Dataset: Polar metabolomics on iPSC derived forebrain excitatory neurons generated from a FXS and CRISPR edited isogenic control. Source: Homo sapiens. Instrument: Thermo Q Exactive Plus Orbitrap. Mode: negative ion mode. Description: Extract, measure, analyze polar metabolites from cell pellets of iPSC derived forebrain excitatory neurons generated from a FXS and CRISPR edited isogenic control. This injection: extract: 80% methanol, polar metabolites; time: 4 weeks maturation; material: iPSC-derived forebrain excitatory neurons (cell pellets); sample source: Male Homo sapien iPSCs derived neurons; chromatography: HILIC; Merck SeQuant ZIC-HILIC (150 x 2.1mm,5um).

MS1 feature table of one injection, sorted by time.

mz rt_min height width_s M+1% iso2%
340.104 6.83 4.8e4 18 - -
192.087 6.85 1.1e5 16 - -
117.019 6.85 9.0e4 6 - -
154.047 6.85 7.3e4 16 - -
172.046 6.85 6.5e4 24 - -
269.099 6.85 4.8e4 13 - -
94.037 6.85 4.6e4 61 - -
207.088 6.85 3.9e4 39 - -
238.031 6.85 3.5e4 9 - -
72.008 6.85 3.3e4 6 - -
325.144 6.86 4.2e4 19 13 -
114.050 6.88 1.7e5 9 - -
96.976 6.88 1.0e5 81 - -
114.042 6.88 8.5e4 10 - -
116.075 6.88 5.6e4 6 - -
288.022 6.88 4.9e4 13 - -
285.039 6.88 3.2e4 14 - -
139.006 6.90 6.0e4 78 - -
203.013 6.90 6.0e4 27 - -
220.101 6.90 4.3e4 10 - -
186.113 6.90 4.0e4 17 - -
291.094 6.90 3.6e4 11 - -
152.001 6.92 2.3e5 34 - -
105.018 6.92 1.2e5 17 - -
221.154 6.92 7.9e4 63 - -
166.017 6.92 4.8e4 19 - -
156.066 6.92 4.5e4 29 - -
206.068 6.92 4.0e4 10 - -
254.015 6.92 3.5e4 6 - -
416.098 6.93 1.1e5 6 - -
468.129 6.93 1.1e5 6 - -
259.074 6.93 5.5e4 6 - -
498.175 6.93 3.7e4 4 - -
404.105 6.93 3.4e4 14 - -
200.023 6.95 1.7e5 16 - -
163.039 6.95 7.9e4 17 - -
174.040 6.95 6.6e4 65 - -
141.066 6.95 6.3e4 71 - -
138.022 6.95 6.1e4 11 - -
238.073 6.95 5.4e4 88 - -
